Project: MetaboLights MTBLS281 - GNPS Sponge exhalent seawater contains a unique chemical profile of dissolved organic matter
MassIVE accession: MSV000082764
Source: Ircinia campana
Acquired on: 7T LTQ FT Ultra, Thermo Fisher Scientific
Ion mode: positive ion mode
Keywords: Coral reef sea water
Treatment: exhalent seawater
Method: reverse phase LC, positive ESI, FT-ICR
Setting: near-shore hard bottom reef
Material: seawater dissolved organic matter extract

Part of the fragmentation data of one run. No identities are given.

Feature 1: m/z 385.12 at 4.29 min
321.1062 4
323.1829 6
339.1183 10
340.0914 6
341.1353 12
349.0882 13
350.1473 4
353.1185 4
367.0738 100
368.0776 20

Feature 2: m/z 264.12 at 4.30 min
188.0592 7
204.1594 10
218.0949 18
220.1430 45
228.0776 8
232.0967 6
236.1052 9
246.0832 100
247.0343 12
264.1191 32

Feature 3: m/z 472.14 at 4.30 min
408.2436 7
410.1870 7
427.2557 9
428.1798 12
435.0344 7
436.2562 13
437.1013 11
453.1594 53
454.0560 100
455.0489 35

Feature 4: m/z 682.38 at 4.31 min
366.2184 10
380.4077 10
563.6102 11
620.2487 22
637.7907 14
639.1260 16
646.2571 10
647.2401 19
664.0569 100
665.3414 21

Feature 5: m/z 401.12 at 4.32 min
337.0817 5
347.0724 4
355.0121 14
356.1864 6
357.1911 12
365.1697 15
366.1550 4
382.0807 6
383.0917 100
384.1195 24

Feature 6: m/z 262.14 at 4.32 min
202.0296 11
216.0794 25
217.2271 10
218.1545 14
220.0818 13
226.1461 9
234.1293 12
244.1566 100
245.0675 24
247.2881 8

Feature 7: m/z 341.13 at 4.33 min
279.0760 6
281.1560 5
295.1193 14
296.1596 5
297.1438 8
305.0923 12
306.1132 4
322.1671 8
323.0626 100
324.0582 20

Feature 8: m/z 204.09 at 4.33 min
125.8911 34
137.9944 9
144.1648 8
157.9878 9
160.1533 7
161.9780 17
168.0421 25
175.9892 15
186.0041 100
187.1395 9

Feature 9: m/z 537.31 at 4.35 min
475.0220 5
477.1401 5
490.9860 6
493.1368 12
494.2168 4
501.1068 16
502.0008 10
519.0496 100
520.0920 29
527.8434 4

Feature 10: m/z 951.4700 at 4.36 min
370.1344 21
495.1369 19
551.1564 14
645.1542 13
732.1101 16
871.2155 20
907.0125 37
921.4605 20
933.0750 100
934.0231 49

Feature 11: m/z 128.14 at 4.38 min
68.9745 5
71.9384 10
82.0038 4
82.9138 92
84.0112 5
84.8964 6
86.0611 14
100.0763 10
109.9770 25
110.9598 100

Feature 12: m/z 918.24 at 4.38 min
419.3480 49
423.4348 88
477.1416 97
488.0836 51
724.1274 64
809.4126 77
854.5924 50
873.3392 85
886.5118 60
900.4863 100

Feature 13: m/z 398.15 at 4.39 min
335.9908 8
338.0875 4
352.1830 14
353.1136 5
354.0610 9
362.1641 9
363.0279 6
370.1603 4
380.0972 100
381.0942 26

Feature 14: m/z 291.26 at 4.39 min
128.0015 100
229.9082 8
232.1205 8
245.0888 43
246.0028 22
247.1221 21
248.1123 9
263.0178 12
273.0359 97
274.0925 66

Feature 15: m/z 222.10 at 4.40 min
72.8745 5
101.9595 25
129.9821 5
146.9751 5
148.0030 100
158.0802 2
162.0214 3
179.9720 7
203.0935 2
204.0284 18

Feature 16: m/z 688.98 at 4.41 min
625.0277 14
626.1829 20
642.2468 11
644.1410 15
645.0696 27
652.0520 10
653.0573 37
670.1473 98
671.0450 100
672.2294 14

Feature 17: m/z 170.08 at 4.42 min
110.0405 16
110.9794 9
112.1465 6
123.9492 16
126.0637 13
127.9025 66
142.0147 17
151.9342 100
152.9541 25
161.0147 10

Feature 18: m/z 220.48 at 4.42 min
174.1438 12
175.0338 21
175.9823 13
177.0069 21
177.9965 25
179.0141 13
192.1391 29
193.2193 13
202.0231 100
203.0750 98

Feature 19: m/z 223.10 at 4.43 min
101.9681 28
103.0078 6
129.9758 5
146.8537 5
147.9519 100
149.0158 30
179.9359 9
180.9244 5
204.1130 17
205.0402 29

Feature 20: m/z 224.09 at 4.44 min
102.0039 41
148.0281 74
148.9930 42
150.0002 100
164.0335 12
177.9769 9
180.0481 9
182.0353 12
205.0249 29
206.0703 81

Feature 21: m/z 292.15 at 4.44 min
128.0500 16
230.0437 5
232.1156 6
246.0904 13
247.1061 8
248.2527 10
249.0230 5
256.0281 5
274.1548 100
275.0237 18

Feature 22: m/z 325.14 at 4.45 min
263.0958 5
265.0270 5
268.1204 33
269.0990 21
279.1718 11
281.1087 12
289.0583 14
307.0746 100
308.0426 21
325.1414 18

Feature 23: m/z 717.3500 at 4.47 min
536.2217 8
636.2230 15
637.3801 19
649.3977 8
655.0110 13
673.0698 13
681.0335 37
682.0574 12
699.0894 100
699.8925 23

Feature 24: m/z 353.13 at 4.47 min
291.0915 9
292.0070 5
293.0883 7
307.0557 11
308.1906 7
309.1128 10
317.1108 11
334.1951 10
335.0772 100
336.1469 26

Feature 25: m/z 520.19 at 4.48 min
460.0675 7
474.0263 8
476.2032 20
477.1764 5
484.0362 18
484.9832 25
501.0276 11
501.5321 12
502.1366 100
503.1385 49

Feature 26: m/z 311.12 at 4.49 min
247.0517 6
249.0672 6
251.2085 4
265.1235 19
266.0718 7
267.2085 16
275.0852 11
292.1212 4
293.0381 100
294.1081 18

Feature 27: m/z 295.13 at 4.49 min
208.1671 9
231.0489 6
233.2256 12
249.1024 14
250.0597 7
251.0858 11
259.1750 5
276.1606 19
277.0199 100
278.0497 15

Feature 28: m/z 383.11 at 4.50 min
322.0861 6
323.2563 5
337.0536 15
338.1707 5
339.2022 11
347.1226 20
355.1534 4
364.3276 8
365.1103 100
366.2076 22

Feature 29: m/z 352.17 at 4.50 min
290.1324 6
292.1142 9
306.1004 16
307.0745 5
308.0992 18
316.0791 12
316.9443 6
333.1927 6
334.0785 100
335.0454 31

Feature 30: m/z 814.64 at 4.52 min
395.2113 12
559.7220 15
692.8628 14
754.3375 14
769.6400 12
778.1057 44
778.9787 12
796.2006 100
797.0673 36
805.3716 15

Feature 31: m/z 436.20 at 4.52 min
222.0317 100
223.0556 13
364.1711 26
390.1602 7
392.1897 12
401.0416 8
408.2184 28
409.1241 8
418.0701 84
418.9627 42

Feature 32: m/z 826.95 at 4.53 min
423.0106 30
594.9568 25
747.3640 31
767.6978 36
783.2286 80
789.6702 26
790.7521 46
791.3287 23
808.1303 71
809.1140 100

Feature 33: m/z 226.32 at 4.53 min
150.0127 8
152.0430 8
166.0411 8
180.0272 12
181.0409 8
184.0793 10
185.0096 7
198.0290 10
208.0198 100
209.0797 16

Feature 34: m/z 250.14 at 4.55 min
188.0572 3
189.9942 5
204.0402 7
205.0224 4
206.1256 12
208.0858 4
222.0382 6
231.0909 5
232.1011 100
233.0118 28

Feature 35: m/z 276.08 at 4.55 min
204.0418 8
214.2084 11
216.1283 14
230.1313 22
230.9834 16
232.0938 21
248.0489 13
257.0724 19
258.1100 100
259.0771 17

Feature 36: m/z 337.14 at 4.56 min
275.0731 8
276.9742 8
291.0014 16
292.0535 5
293.1494 11
301.1033 9
309.2027 7
318.1296 5
319.1220 100
320.0652 25

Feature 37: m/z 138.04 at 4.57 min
83.0008 12
93.8882 13
94.9218 13
97.0391 20
98.1271 12
109.9831 51
111.0777 43
119.8686 100
121.0673 33
123.1172 12

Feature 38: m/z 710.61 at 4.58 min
535.2205 8
595.0526 11
629.5872 15
648.1744 12
656.2704 10
666.0018 37
674.2903 15
675.2095 19
692.1310 100
693.0573 42

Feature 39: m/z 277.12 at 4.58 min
213.2586 12
215.2492 7
231.1537 50
232.1831 9
233.1038 21
235.1154 12
249.2663 9
258.1766 7
259.1017 100
260.0681 21

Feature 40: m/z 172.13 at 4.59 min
88.9845 19
89.9461 23
112.9445 14
115.9890 27
125.9757 34
129.9840 66
143.9805 19
144.9285 22
153.9783 100
154.9553 63

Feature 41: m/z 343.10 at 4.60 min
281.0261 8
282.1646 8
297.0250 15
298.0548 12
299.1134 12
307.0867 13
315.1443 6
324.2055 22
325.0592 100
326.0725 34

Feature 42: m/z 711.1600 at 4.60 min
448.4638 11
628.9758 7
649.2954 10
666.2511 17
667.1127 24
675.0956 40
692.1913 16
692.9953 100
694.3038 38
701.8467 8

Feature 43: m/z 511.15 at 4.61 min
422.2655 6
448.0878 6
464.9428 11
466.2091 6
467.1300 11
475.0473 25
475.9604 11
492.0996 16
493.0524 100
494.0095 26

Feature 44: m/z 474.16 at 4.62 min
394.1964 7
411.1390 11
413.1621 8
429.2299 16
430.2067 12
438.0208 22
438.9983 23
455.1678 50
456.1593 100
457.1061 52

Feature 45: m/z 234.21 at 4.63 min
156.0730 16
174.0384 100
188.0207 4
190.0417 2
192.0193 3
206.0691 3
216.1281 20
217.0161 2
219.0186 3

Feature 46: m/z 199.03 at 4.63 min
80.9477 22
82.9340 31
95.0074 23
97.0376 39
106.9302 25
121.1098 19
157.8363 36
163.1763 19
167.0101 32
181.0259 100

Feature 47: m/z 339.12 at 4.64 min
277.1318 5
278.0753 5
293.0425 12
294.0644 10
295.1185 11
303.0930 9
304.0214 4
320.1523 21
321.0890 100
322.0495 17

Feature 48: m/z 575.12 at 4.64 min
495.1419 7
512.2092 8
530.0680 19
531.0985 21
538.1588 9
538.9905 11
556.0936 32
556.9801 100
558.0808 11
565.1368 6

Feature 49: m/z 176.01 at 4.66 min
129.9223 26
131.1406 10
134.1243 10
134.9821 9
148.1236 17
149.0405 9
157.1084 23
158.0179 100
158.9202 29
161.1849 10

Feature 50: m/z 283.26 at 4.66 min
219.1219 7
223.0112 5
224.0141 6
237.0696 16
238.1362 12
239.0997 16
247.2240 10
254.9911 8
265.0731 100
266.0682 27

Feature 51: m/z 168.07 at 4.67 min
111.0225 9
112.0070 12
121.9583 11
123.9869 9
124.9611 4
125.9470 100
138.0056 17
139.9581 14
149.9591 62
150.9675 21

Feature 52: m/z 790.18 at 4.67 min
710.3921 29
717.9847 27
728.1198 29
731.8101 31
741.8271 30
744.7183 36
745.4622 58
746.1611 64
758.5299 47
772.1891 100

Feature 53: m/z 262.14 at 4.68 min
176.0000 7
202.1421 9
216.0527 22
218.0872 14
219.0092 9
219.9784 14
226.0483 7
234.0948 10
244.0625 100
245.0790 19

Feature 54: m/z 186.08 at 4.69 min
126.0069 16
140.0285 22
141.9741 10
143.9576 21
150.0316 9
153.9450 7
158.1511 7
167.9989 100
168.9215 20
177.0164 8

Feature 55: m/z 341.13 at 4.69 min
279.0857 8
280.1576 6
281.2155 4
295.0160 14
297.1369 7
305.1868 8
309.1916 7
322.1931 13
323.1287 100
324.0581 19

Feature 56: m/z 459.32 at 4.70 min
397.2560 7
412.9439 17
414.1287 9
415.0937 18
416.1812 6
422.9840 19
424.1993 14
440.9949 100
441.9715 55
443.2270 10

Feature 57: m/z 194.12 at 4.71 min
134.9182 15
148.1259 8
149.0022 82
149.8652 8
152.0084 17
152.9036 16
159.0759 8
166.1577 15
176.0179 100
176.9595 11

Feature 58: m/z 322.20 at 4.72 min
192.1395 61
208.1050 11
260.0957 12
261.9799 10
276.1087 14
278.0978 21
286.0814 10
294.2155 14
304.1087 100
305.0180 22

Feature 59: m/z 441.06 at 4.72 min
377.8958 7
394.1621 7
395.1034 10
396.1816 7
397.0498 9
404.0836 11
405.0320 17
422.1588 67
423.0185 100
423.9669 21

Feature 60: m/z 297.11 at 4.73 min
234.1483 9
236.0869 11
237.0589 12
250.1171 9
251.0706 23
252.0998 11
253.1354 27
278.1450 40
279.0829 100
280.0195 20

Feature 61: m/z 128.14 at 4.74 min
58.9534 2
71.9428 7
82.9728 39
83.9416 2
85.0019 4
86.0210 5
99.9653 4
100.9439 9
109.9950 8
110.9244 100

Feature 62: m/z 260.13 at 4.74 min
186.0585 10
196.0236 23
198.0546 17
214.0881 21
215.0731 10
216.0334 16
224.2062 11
241.1050 10
242.0436 100
243.1421 12

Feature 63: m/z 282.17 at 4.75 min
176.2015 7
194.0785 6
208.2414 8
220.0388 5
222.1045 30
235.9838 13
237.0859 5
238.0321 9
264.0559 100
265.1142 12

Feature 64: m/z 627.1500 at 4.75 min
563.0435 9
565.1372 8
572.4026 9
581.2377 11
583.3343 14
590.9991 11
591.9174 12
608.1246 24
609.0847 100
609.9558 28

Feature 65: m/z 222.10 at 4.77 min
101.9407 24
130.0084 5
146.9644 4
147.9786 100
176.0804 6
178.0193 4
179.9894 10
194.1736 4
203.0516 6
204.0201 32

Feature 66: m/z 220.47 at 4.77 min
162.0676 16
174.0001 28
174.9379 23
176.1189 17
177.9993 22
192.0922 19
193.1310 16
202.0491 98
203.0572 100
211.1114 12

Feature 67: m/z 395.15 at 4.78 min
317.1776 4
333.2018 6
335.1093 7
349.2090 14
350.0104 5
351.0572 12
352.1588 4
359.0809 12
377.0620 100
378.0941 11

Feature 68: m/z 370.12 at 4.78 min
308.0655 6
309.1635 6
324.1438 12
325.1551 7
326.1909 9
334.0732 15
335.1525 6
351.1924 26
352.0686 100
353.0603 35

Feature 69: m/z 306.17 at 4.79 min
95.9559 11
244.1241 12
246.1447 12
260.1540 28
261.1992 11
262.1268 19
270.1141 12
274.1316 57
288.1017 100
289.0869 68

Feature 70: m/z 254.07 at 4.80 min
102.0172 63
162.1496 8
179.9083 25
194.2030 11
208.1142 17
208.9618 7
210.0047 8
235.0734 67
236.0444 100
237.0381 17

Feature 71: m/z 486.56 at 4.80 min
424.1949 9
432.9564 11
441.1542 11
442.0460 9
443.2455 9
450.0688 18
451.0258 35
468.1074 100
468.9819 83
470.0902 8

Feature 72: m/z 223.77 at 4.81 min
147.9495 11
149.0016 16
149.9602 27
163.0611 8
176.9673 13
178.1528 13
179.0754 9
195.1234 8
205.0874 100
206.0230 77

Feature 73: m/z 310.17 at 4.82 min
248.0793 4
250.0467 8
251.0791 4
264.1279 15
265.1899 6
266.1769 11
274.1168 8
291.2296 13
292.1341 100
293.0774 22

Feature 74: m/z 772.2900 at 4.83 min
428.2586 27
488.0521 28
692.1194 52
718.1959 51
719.3259 64
726.1464 50
736.1754 88
753.8419 100
754.5596 87
755.4333 39

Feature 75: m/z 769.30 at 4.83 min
355.2133 16
440.9235 12
518.5262 13
561.2543 13
575.7175 13
709.4915 12
732.8655 67
737.2737 25
751.0982 100
752.1691 23

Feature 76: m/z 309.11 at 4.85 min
247.1052 6
249.1196 8
262.2250 7
263.1248 9
264.1434 11
265.0956 19
273.0812 12
290.2029 39
291.1265 100
292.0358 22

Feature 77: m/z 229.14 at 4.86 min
115.8560 27
128.9149 16
146.8360 23
156.0939 12
182.9173 12
193.2060 10
198.1919 8
201.0699 6
211.0443 100
212.0693 19

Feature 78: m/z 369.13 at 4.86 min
307.0732 7
309.0323 4
323.1469 10
324.1035 8
325.1234 10
333.0346 16
334.0380 4
350.1592 31
351.0870 100
352.0528 27

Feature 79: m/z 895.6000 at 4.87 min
468.1157 20
581.3064 16
608.5707 30
639.4664 16
700.2328 30
779.1033 18
815.1052 20
855.1805 27
877.0933 100
884.5566 28

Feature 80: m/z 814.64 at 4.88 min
601.9636 20
604.8616 27
621.7787 20
624.1214 21
732.7615 32
751.1413 20
770.2917 52
778.2058 23
796.1940 100
797.1372 49

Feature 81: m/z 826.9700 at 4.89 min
519.2649 30
542.2284 26
580.1416 46
674.3813 24
782.3506 34
790.2006 39
791.3978 34
808.3264 78
809.0226 100
809.8690 58

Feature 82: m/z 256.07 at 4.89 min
75.9311 6
101.9982 64
102.9452 12
149.9870 100
179.8813 12
180.9276 8
181.9565 99
237.0392 21
238.0787 44
239.1121 7

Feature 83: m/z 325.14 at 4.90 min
260.9813 8
268.0781 60
269.1100 35
279.0767 14
279.9746 5
281.1832 12
289.1543 9
297.2511 6
307.0479 100
308.0775 25

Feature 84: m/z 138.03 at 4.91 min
82.0338 14
93.9866 10
94.9668 11
95.8744 60
97.0376 19
109.9941 65
111.0794 39
120.0583 100
121.0568 18
136.1179 6

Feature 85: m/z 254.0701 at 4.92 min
83.9485 12
101.9760 100
103.0041 14
129.9461 8
161.9266 13
179.9464 40
180.9202 6
221.9972 18
236.0277 24
237.0779 20

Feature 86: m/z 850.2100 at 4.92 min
403.2848 57
457.2751 44
693.8146 40
752.7266 44
786.5129 51
814.1249 59
828.1602 60
831.1507 78
831.8216 100
832.3247 89

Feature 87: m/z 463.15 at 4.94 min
401.2211 5
402.1175 8
417.1001 9
418.0771 15
419.1263 14
426.9520 24
428.0866 7
444.0461 35
445.0799 100
446.0822 30

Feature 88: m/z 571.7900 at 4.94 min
525.1309 9
525.8544 9
527.1620 22
528.3575 19
535.1279 11
536.0186 19
536.8781 18
553.0516 100
554.0968 64
554.8102 11

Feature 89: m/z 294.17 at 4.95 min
230.1946 10
234.1173 9
248.1139 20
249.1088 8
250.0436 14
250.9864 6
266.1653 6
275.1371 11
276.1241 100
277.1112 26

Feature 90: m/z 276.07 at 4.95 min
214.0625 11
216.1665 14
229.1364 9
230.1127 30
231.0304 19
232.0565 33
248.1491 14
257.1671 18
258.1008 100
259.1144 21

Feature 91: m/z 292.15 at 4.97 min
228.0596 4
230.1260 4
246.0905 9
247.0219 6
248.1936 12
256.0918 7
264.1973 4
273.0543 4
274.1075 100
275.1051 22

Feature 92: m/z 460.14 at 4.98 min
397.0241 9
398.2258 7
400.2689 6
413.9989 6
416.2082 19
424.1154 16
425.0813 31
441.1053 27
442.1807 100
443.1108 47

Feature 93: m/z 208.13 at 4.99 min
130.9130 56
148.9879 35
151.9752 16
161.9748 17
166.1368 11
166.9438 12
180.0849 18
190.0359 100
191.0724 23
199.0779 12

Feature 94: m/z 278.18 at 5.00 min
174.1034 9
216.1499 6
218.0589 8
231.9673 20
233.1861 6
234.1339 17
236.0244 7
242.0909 9
260.1260 100
261.0991 16

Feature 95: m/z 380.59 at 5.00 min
318.1720 7
321.1556 7
334.0861 12
335.0538 14
336.1595 13
344.1433 19
345.0236 9
362.1227 100
363.1177 60
364.0671 9

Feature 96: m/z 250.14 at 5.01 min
176.1479 6
190.1258 16
204.1371 15
205.0567 7
206.0813 26
207.9221 6
214.2154 6
221.9019 8
232.0552 100
233.0677 30

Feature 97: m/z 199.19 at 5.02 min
106.8802 8
125.1327 9
153.0521 14
157.0569 8
157.8577 39
163.1906 17
167.0101 9
171.0730 17
181.0177 100
182.1442 16

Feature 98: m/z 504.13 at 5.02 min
441.9556 5
451.0023 9
458.2868 6
459.0394 9
460.2150 12
468.2393 20
468.9406 27
485.1742 14
486.1450 100
487.0596 45

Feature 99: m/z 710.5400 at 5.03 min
314.2008 12
485.3056 11
648.7272 15
664.0303 19
666.0430 20
667.2725 18
674.0156 15
674.8869 27
692.1580 100
692.9714 44

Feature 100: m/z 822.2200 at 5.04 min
411.1417 18
493.2255 14
496.2336 16
525.4156 13
588.2126 13
722.0711 16
741.2183 13
777.1628 15
777.8814 13
804.0372 100

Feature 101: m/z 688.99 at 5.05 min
599.0563 10
600.5883 12
627.5982 15
644.2017 12
645.3546 60
651.9171 14
653.2072 16
670.2125 79
671.0389 100
671.8318 18

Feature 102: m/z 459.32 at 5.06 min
395.0849 7
413.0849 11
414.0690 8
415.1071 12
416.1988 8
423.1081 18
423.9404 12
441.0312 100
442.0992 46
450.4532 7

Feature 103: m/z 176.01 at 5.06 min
102.0349 18
116.0769 11
129.9360 20
130.9774 14
133.9948 15
148.1150 24
157.0902 16
158.0159 100
159.0661 28
161.1280 9

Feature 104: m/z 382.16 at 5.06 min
292.0839 5
318.0725 4
320.1741 7
336.1190 15
338.0211 13
346.1581 13
346.9802 5
364.0042 100
364.9906 23
382.1618 7

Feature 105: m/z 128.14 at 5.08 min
54.9826 3
71.9651 10
73.9253 3
82.9859 44
85.9590 10
98.9162 3
100.0355 7
100.9855 11
109.9311 13
110.9293 100

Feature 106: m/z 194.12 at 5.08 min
134.8676 6
138.0312 7
148.0306 100
148.9828 12
151.9813 13
152.9237 16
165.0515 5
166.0604 7
176.0096 97
176.9645 10

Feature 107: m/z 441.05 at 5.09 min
379.1170 7
393.9634 6
395.0935 8
396.2561 6
397.1800 8
404.1716 4
405.0506 19
422.1363 53
423.0517 100
424.0365 16

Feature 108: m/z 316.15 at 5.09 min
254.1278 5
270.0728 15
271.0938 5
272.0504 12
274.0967 5
280.1024 8
281.0783 6
288.1416 10
298.1129 100
299.0707 20

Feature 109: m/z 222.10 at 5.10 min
83.9525 2
87.9279 3
101.9670 23
129.9957 6
147.9961 100
158.0844 3
161.9620 2
179.9735 7
203.0439 3
204.0507 21

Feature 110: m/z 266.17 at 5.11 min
178.0774 4
206.0066 6
220.0141 15
221.0770 6
222.0743 18
224.1212 4
230.1306 7
238.1986 8
248.0790 100
249.0531 21

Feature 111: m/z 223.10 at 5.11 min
101.9450 23
103.0154 6
148.0170 100
149.0179 34
177.0903 11
179.0932 9
179.9719 8
204.0760 20
205.0503 41
206.1068 7

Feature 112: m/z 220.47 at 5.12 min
175.0216 15
176.1984 14
177.0222 15
178.0702 22
179.0786 14
192.0912 14
193.0501 17
202.1224 81
203.0652 100
204.2058 13

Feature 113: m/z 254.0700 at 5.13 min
83.9142 9
101.9188 100
129.9816 8
148.0022 5
162.0496 9
170.0980 4
180.0095 39
211.9779 3
235.0960 5
235.9954 20

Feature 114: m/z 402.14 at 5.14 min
340.1971 9
348.9127 8
356.2508 10
358.1835 16
366.1691 19
366.9095 24
374.1540 7
383.2706 9
384.0477 100
385.0139 56

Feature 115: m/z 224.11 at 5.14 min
101.9801 17
148.0171 33
148.9163 12
149.9930 100
164.0099 6
177.9710 9
180.0213 6
182.0659 8
205.0666 10
206.0472 52

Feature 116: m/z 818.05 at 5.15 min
461.2819 13
495.1440 12
576.7079 16
714.3952 10
727.9064 11
737.9522 10
756.2344 33
789.4784 10
799.3691 39
800.2074 100

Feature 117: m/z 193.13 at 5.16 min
109.0304 14
125.0448 12
147.1573 10
150.0109 24
151.0713 36
152.0208 18
165.0666 35
174.9705 100
176.1004 21
183.8691 10

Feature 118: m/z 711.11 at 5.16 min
413.3234 9
635.3922 10
648.8511 8
666.1476 21
667.2644 14
674.2072 13
675.0215 30
678.5739 8
692.3329 23
693.2421 100
